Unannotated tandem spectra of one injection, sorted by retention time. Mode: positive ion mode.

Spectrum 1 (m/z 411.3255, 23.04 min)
mz,intensity
57.0280,100
243.1261,55
187.0150,27
327.0870,20
175.0460,20
85.1030,19
299.1820,18
109.1060,17
97.0471,16
355.2120,16
80.9681,15
95.0580,15
201.1021,14
123.0041,13
369.0610,11
83.0400,8
68.9880,8
396.2430,8
149.1901,8
229.1770,8
215.0300,7
67.0620,7
383.4590,7
393.2870,7
189.0751,6
73.9270,6
132.9600,6
107.1150,6
355.7321,6
136.9240,5
111.0370,5
121.0771,5
179.0590,5
340.2800,5
167.1241,5
173.0841,5

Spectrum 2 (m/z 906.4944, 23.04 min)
mz,intensity
358.9720,100
184.0020,52
268.0221,50
86.1070,47
283.9990,41
514.1690,37
429.1901,34
570.2571,33
629.7801,33
298.8770,31
583.4540,30
328.1530,29
414.9520,29
548.0390,26
341.3011,25
486.2000,24
340.9620,23
287.1010,22
623.4330,20
556.1240,19
551.3530,19
221.0320,19
803.5370,18
526.2810,18
645.4821,18
502.3880,18
167.0500,18
623.7830,18
354.9160,18
534.3381,17
552.4190,17
478.4800,16
776.4280,16
545.1930,15
688.7960,15
331.3031,15

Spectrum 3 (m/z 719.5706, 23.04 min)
mz,intensity
184.0661,100
595.4941,33
146.8860,20
573.4850,10
185.0360,10
465.3020,3
109.0590,2
282.2900,2

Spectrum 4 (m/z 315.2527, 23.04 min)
mz,intensity
139.0780,100
203.0491,97
121.0740,57
149.0930,39
56.9631,36
91.0210,33
185.0441,31
71.0381,29
81.0480,29
97.0830,24
225.9530,24
54.9771,22
92.0201,16
69.1030,16
227.0000,15
150.9440,15
95.0211,14
92.9710,13
111.0950,13
159.0210,12
173.0681,9
225.1160,9
187.1500,8
150.0350,8
82.9570,7
79.0740,7
131.1060,6
82.1160,6
66.9590,5
101.1100,5
105.0480,5
123.0680,5
98.9400,4
145.1151,4
259.3030,4
157.0710,4

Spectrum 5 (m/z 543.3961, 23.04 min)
mz,intensity
431.3451,100
487.3210,61
375.2850,11
184.0850,5
185.0940,2
133.0360,2

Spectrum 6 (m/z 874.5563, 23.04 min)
mz,intensity
184.0880,100
464.3090,77
104.0830,62
576.2750,39
86.0981,20
267.2340,10
482.2360,7
405.3750,5
94.9370,4
842.6870,4
576.8231,4
313.2841,3
573.6590,3
125.0560,3
163.0260,3
260.1950,3
88.9571,2
80.9820,2
480.9880,2
815.4370,2

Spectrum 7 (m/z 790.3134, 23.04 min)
mz,intensity
184.0461,100
607.5890,25
230.2480,23
731.5400,10
86.0270,9
490.2050,8
585.4560,6
146.9380,5
649.4100,5
185.0960,4
294.1140,3
772.3041,3
534.1910,3
619.4070,2
125.0020,2
533.6971,2

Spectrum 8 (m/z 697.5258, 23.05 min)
mz,intensity
514.5160,100
638.4800,72
146.9350,9
133.0240,4
184.1260,4
571.7050,4
118.9951,4
679.6550,3
624.4310,3
307.0930,2

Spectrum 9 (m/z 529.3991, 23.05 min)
mz,intensity
102.0861,100
184.0680,99
104.0870,60
472.3870,33
510.4020,24
84.9391,10
138.0001,9
283.2361,8
416.2721,8
492.4971,5
471.9901,5
471.2660,4
87.0230,4
89.0291,4
58.9441,3
59.9641,3
150.9811,3
135.0300,3
493.3551,3
433.9690,3
371.3600,3
119.9720,3
458.3340,3
107.0760,3
71.0040,3
262.8680,2
337.7610,2
176.9420,2
328.0590,2
144.0211,2
88.0910,2
433.2310,2
123.0421,2
255.2261,2
149.0870,2
168.0030,2

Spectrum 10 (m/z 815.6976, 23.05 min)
mz,intensity
184.0201,100
632.5630,18
185.0131,12
619.6080,9
147.0010,9
645.5001,6
769.5160,5
756.5020,5
597.4301,4
354.6620,2
610.5910,2
339.3311,2
104.0461,2
671.6840,2
70.9730,2

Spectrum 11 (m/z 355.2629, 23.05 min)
mz,intensity
285.0320,100
73.0051,73
91.1100,65
56.9031,52
269.0630,18
249.0891,9
95.0831,8
83.0830,7
267.2820,7
149.1521,7
277.2140,6
71.0220,6
109.1100,6
266.9500,6
187.2151,5
81.0980,5
123.1200,5
85.0510,5
337.2271,4
137.0141,4
231.1971,4
66.9930,4
164.9971,4
111.0320,4
68.9040,4
161.0420,4
299.2130,4
243.1510,3
294.9991,3
97.0510,3
285.8630,3
147.1320,3
193.0531,3
179.1041,3
75.0700,3
151.0050,3

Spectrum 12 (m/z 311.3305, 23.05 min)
mz,intensity
239.0560,100
221.0990,79
224.9930,43
91.0561,34
69.0181,16
83.0390,15
56.9421,13
97.0611,12
71.0540,12
227.0900,10
72.9881,10
111.0881,10
81.0731,7
293.1910,6
85.0210,6
123.0681,4
149.0760,4
54.9740,4
109.0631,4
135.1580,4
255.0510,3
93.0340,3
101.0081,3
213.0091,2
195.1330,2
243.0670,2
265.1830,2
223.0920,2
237.2511,2
247.1430,2
58.9540,2

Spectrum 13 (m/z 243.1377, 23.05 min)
mz,intensity
57.0351,100
121.1621,36
113.1350,32
109.0960,31
197.1761,29
187.1131,24
99.1180,19
159.0780,19
81.1130,17
145.0030,16
146.9210,16
104.9561,15
149.1151,15
201.1340,14
225.0340,14
137.1491,13
97.0380,11
193.1631,11
141.1180,11
95.0630,11
118.9630,11
178.9910,11
183.0700,10
117.0941,10
215.0231,10
126.9150,10
151.0541,10
207.0020,10
71.0630,9
131.0870,9
169.0500,9
129.1060,9
101.0580,8
135.0630,8
83.0251,8
185.1600,8

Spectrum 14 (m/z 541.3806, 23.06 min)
mz,intensity
485.3470,100
429.3550,70
340.3500,21
523.5800,10
373.1700,7
122.9811,6
486.0110,5
488.5400,3
94.9540,3
423.4770,3
506.3160,3
284.2600,3
266.1620,2
411.2261,2
81.0780,2
301.1520,2

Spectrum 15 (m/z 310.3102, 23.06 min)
mz,intensity
101.0500,100
58.9870,69
56.9620,31
85.0860,24
97.1040,22
69.0210,21
83.1101,20
265.0890,18
109.0350,16
125.1400,15
293.2080,14
59.9621,12
250.1931,12
54.9290,12
134.8741,12
181.1490,12
67.0170,11
71.0910,11
292.3610,10
268.1731,10
87.0600,9
81.1090,9
163.1990,9
275.3260,9
209.1111,8
122.9500,7
124.0151,7
240.2330,7
177.0221,6
120.9930,6
82.0770,6
106.9300,6
114.1121,6
92.9921,5
247.0610,5
139.1251,5

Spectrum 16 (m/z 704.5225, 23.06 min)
mz,intensity
184.0611,100
185.0820,18
186.0541,10
86.0600,3
340.2310,2

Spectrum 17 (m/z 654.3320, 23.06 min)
mz,intensity
581.3220,100
637.1730,34
637.4870,23
525.1750,21
119.1021,16
184.0340,16
526.8021,8
580.9321,7
654.3380,6
469.6640,6
236.2490,6
445.8941,5
525.6820,5
326.1300,5
80.9660,4
619.4280,4
541.6271,4
310.3250,4
295.1360,4
608.3470,4
476.4350,3
534.3900,3
120.0980,3
393.1410,3
554.4590,3
97.0961,3
222.1291,3
413.1980,3
175.0330,3
67.0440,3
457.2981,3
484.3120,3
514.8151,3
469.2430,3
314.9200,2
486.1110,2

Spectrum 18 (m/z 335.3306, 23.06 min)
mz,intensity
148.9960,100
56.9350,85
95.0450,58
71.0430,46
122.9830,43
109.0301,40
317.3460,33
83.0990,28
85.0560,27
69.0370,24
223.0371,22
97.0731,22
165.0830,21
135.0630,21
177.0840,19
120.9861,19
202.1020,17
237.0560,16
111.1481,16
125.0661,15
181.0731,13
159.0110,13
274.9810,11
268.9261,11
106.9360,11
285.0681,11
279.2471,11
271.0070,11
162.9400,11
102.0050,10
137.1631,10
54.9600,10
84.0730,10
92.9720,10
130.9761,9
289.2711,9

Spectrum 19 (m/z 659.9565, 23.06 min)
mz,intensity
617.7310,100
451.8290,88
535.9070,72
467.0040,39
508.8690,37
424.8720,32
522.8200,32
466.4750,32
494.0530,29
480.8410,29
381.8150,27
535.5980,19
508.4790,18
113.1301,15
485.0650,14
451.3710,14
397.8541,14
409.9850,14
381.4390,13
451.0020,13
426.1400,12
632.9850,12
166.9390,11
558.9930,11
507.9670,11
284.9950,11
481.7310,10
426.7550,10
465.9520,10
467.7180,9
509.2240,9
474.9260,9
518.3801,9
575.4771,9
439.7470,9
549.9610,9

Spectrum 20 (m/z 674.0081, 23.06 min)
mz,intensity
549.9321,100
465.7570,94
507.9160,78
381.8280,61
183.9780,50
507.5290,41
522.9390,36
86.0700,29
353.6830,27
423.4891,25
128.9631,25
354.0850,21
603.1930,20
550.3181,19
424.9970,19
382.4380,19
628.4510,19
550.9920,18
438.8880,17
597.4500,16
439.9531,16
423.8030,16
573.1230,15
518.5050,14
391.3960,14
545.2930,14
203.0760,13
356.2891,12
480.7750,12
196.1420,12
508.9390,12
490.1330,12
549.6251,11
427.9170,11
489.1020,11
492.0170,11

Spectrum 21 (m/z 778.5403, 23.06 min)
mz,intensity
595.5060,100
719.5100,45
146.9180,39
573.5980,30
184.1230,19
86.0891,18
465.2610,4

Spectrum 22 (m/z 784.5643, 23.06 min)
mz,intensity
184.1091,100
185.0280,24
186.0721,24
187.0701,5

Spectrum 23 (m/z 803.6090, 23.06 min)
mz,intensity
620.5790,100
744.5690,32
146.9810,21
619.6281,14
598.6060,9
184.0600,6
313.3570,4
314.3590,3
743.6100,2
488.3140,2

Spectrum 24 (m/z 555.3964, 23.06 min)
mz,intensity
443.3140,100
499.3630,86
387.3560,5
498.9380,5
387.0101,4
442.7820,3
95.0341,2

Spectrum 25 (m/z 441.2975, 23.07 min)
mz,intensity
99.0141,100
352.1200,40
159.0150,23
381.3391,23
385.2240,16
95.1330,13
181.1260,12
341.4160,10
265.1710,10
111.0410,9
83.0310,8
199.2160,8
57.0151,8
69.0500,8
123.1520,7
153.1720,6
202.1760,6
203.1040,6
81.0700,5
71.0040,5
135.0450,4
137.0261,4
96.9771,4
247.2560,4
405.2960,4
54.8941,4
314.8951,4
341.0520,3
284.7380,3
301.1021,3
175.0370,3
339.1411,3
93.0431,3
149.0710,3
107.0660,3
163.0541,3

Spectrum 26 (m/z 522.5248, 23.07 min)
mz,intensity
184.1080,100
104.0850,70
504.3720,13
505.2030,7
185.0761,3
339.0911,3
60.0180,2

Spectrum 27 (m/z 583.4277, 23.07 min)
mz,intensity
527.4661,100
471.3560,73
583.4271,57
415.3270,8
375.7901,4
472.0121,3
476.2050,3
533.0990,3
184.1740,3
216.0930,3
69.0471,3
528.3771,2
565.4880,2
284.6940,2
123.1590,2
284.1610,2

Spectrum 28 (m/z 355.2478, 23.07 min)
mz,intensity
284.9850,100
91.0191,64
72.9790,57
57.0391,38
268.9051,16
267.1500,11
249.1581,10
97.1270,8
85.1080,5
277.1170,5
71.0620,5
225.0541,5
123.1160,5
175.1340,4
165.1990,4
113.0040,4
74.9530,4
68.9601,4
107.1030,3
80.9690,3
148.8880,3
83.1070,3
151.1421,3
136.9220,3
179.0270,3
67.0461,3
135.0050,2
111.0920,2
221.2210,2
155.0171,2
186.9650,2
302.9631,2
147.1080,2

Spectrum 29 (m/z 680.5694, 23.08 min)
mz,intensity
184.0630,100
262.2470,50
185.0441,47
186.0010,41
187.0841,8
280.3391,5
86.0890,5
518.4631,4
264.2250,4
606.4510,4
662.4901,3
512.3000,3
624.3691,3
500.3220,3
250.1521,3
500.6570,2
567.5150,2
550.2630,2

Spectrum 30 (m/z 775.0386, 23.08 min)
mz,intensity
184.0180,100
510.0820,22
513.9980,12
425.4830,11
541.8470,11
184.9810,11
715.0120,10
577.8071,10
383.9020,10
591.2510,10
604.8810,9
467.9000,8
87.0490,8
482.6620,7
398.7870,7
482.9930,6
425.8740,6
497.0540,5
298.9220,5
509.7240,5
221.1260,5
440.9030,5
564.1150,5
241.0391,5
756.8420,5
540.7500,5
499.2970,4
227.0710,4
524.5950,4
439.3000,4
449.0530,4
525.8780,4
440.5410,3
485.3331,3
141.0740,3
440.0090,3

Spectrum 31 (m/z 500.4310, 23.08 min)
mz,intensity
444.2971,100
262.2520,69
203.1110,22
443.2471,19
388.1540,17
315.3291,12
314.1960,12
447.2510,10
387.2841,9
441.1971,9
123.0801,9
482.3410,9
261.8530,8
117.0640,8
102.1341,8
280.3241,8
398.2661,7
56.0030,7
483.2860,7
464.4150,7
141.1320,6
306.2140,6
80.9660,6
384.0750,6
96.9000,6
456.6760,6
256.2850,5
69.0281,5
95.1240,5
466.0161,5
414.8710,5
153.1041,5
299.0491,5
468.0851,5
451.9540,5
144.0621,5

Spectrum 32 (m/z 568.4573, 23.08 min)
mz,intensity
513.3530,100
457.2831,26
369.4560,5
368.4160,3
401.1930,2
183.9861,2
512.8840,2

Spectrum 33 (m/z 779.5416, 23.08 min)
mz,intensity
596.5801,100
146.9760,48
184.0081,45
720.5640,43
574.5110,29
595.4321,11
573.5941,4
147.9350,4
185.0721,4
719.5300,3
595.9811,3
466.2620,3
597.3330,2
368.3221,2
81.0030,2

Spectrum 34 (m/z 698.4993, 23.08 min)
mz,intensity
262.2990,100
238.9641,79
225.0231,62
299.0070,56
221.0370,53
295.0110,40
518.4730,32
369.1021,32
167.0320,29
148.9580,28
515.4660,23
639.4791,22
698.4910,17
500.5390,13
73.0451,12
280.9231,10
184.1581,10
681.4171,10
226.8720,10
280.2991,9
90.9740,7
250.2111,6
313.0710,6
680.4481,6
354.9540,6
129.1210,5
95.1300,4
70.9970,4
443.1350,4
133.0150,4
312.7490,4
147.0241,4
135.0930,4
107.0510,4
228.9870,3
284.9080,3

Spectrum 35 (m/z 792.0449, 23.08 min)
mz,intensity
184.1310,100
619.5190,18
620.3980,13
86.0620,8
744.5031,7
184.9640,6
743.4750,5
781.6940,4
147.0471,4
620.8170,4
598.4451,3
168.0660,3
524.1660,3
314.3441,3
478.2531,3

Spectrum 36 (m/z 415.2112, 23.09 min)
mz,intensity
119.1040,100
120.0760,62
151.0730,17
345.9710,7
152.1190,7
177.0211,6
191.0550,5
178.1220,4
202.1330,4
91.0310,4
205.0090,4
123.1490,3
128.9790,3
72.9790,3
206.0571,3
345.0011,3
216.0311,2
135.1210,2
84.9600,2
91.9940,2
191.9410,2
133.1070,2

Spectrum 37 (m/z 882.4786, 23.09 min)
mz,intensity
184.0011,100
478.3860,78
524.3701,68
86.0741,48
286.0291,41
241.8080,27
242.1090,25
419.2850,13
259.9190,12
478.0770,11
524.9090,10
283.1831,9
534.1981,8
580.2980,6
125.0161,6
552.1700,6
292.8430,6
259.3100,6
465.0440,6
479.0910,6
269.1820,6
284.0770,6
423.2671,6
285.0181,5
216.1500,5
729.4531,5
287.0240,5
505.4380,5
180.9920,5
823.1121,5
496.1100,5
240.1011,4
282.1490,4
474.9261,4
653.4120,4
427.3051,4

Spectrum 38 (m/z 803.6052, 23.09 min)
mz,intensity
621.4940,100
184.1310,64
745.4891,34
620.5310,25
146.9711,23
86.0900,16
599.5650,9
619.5670,8
744.5471,5
87.0670,4
314.2860,3
598.5490,3
313.2970,3
147.9850,3
488.3520,2

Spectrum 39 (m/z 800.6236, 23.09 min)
mz,intensity
619.5540,100
743.5360,31
147.0170,22
86.1180,13
597.6240,10
313.3530,6
487.3210,4
184.1580,3

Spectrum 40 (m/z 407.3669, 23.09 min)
mz,intensity
95.0401,100
123.0950,91
109.0301,78
229.2420,73
81.0940,70
68.9850,69
227.2250,57
172.9581,36
163.0300,34
389.1891,34
56.9850,34
189.0941,34
71.0580,32
161.0840,32
228.2290,32
148.9430,31
351.1120,31
201.1640,29
104.9621,28
187.0900,27
111.0531,27
82.9370,26
121.1300,25
199.1451,24
211.1341,24
283.2310,24
97.0420,23
269.1761,23
257.0240,22
215.2560,21
165.1181,20
145.0520,20
177.0240,19
54.9390,19
155.0910,17
337.2120,15

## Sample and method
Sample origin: Homo sapiens
MS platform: Orbitrap Eclipse
Sample: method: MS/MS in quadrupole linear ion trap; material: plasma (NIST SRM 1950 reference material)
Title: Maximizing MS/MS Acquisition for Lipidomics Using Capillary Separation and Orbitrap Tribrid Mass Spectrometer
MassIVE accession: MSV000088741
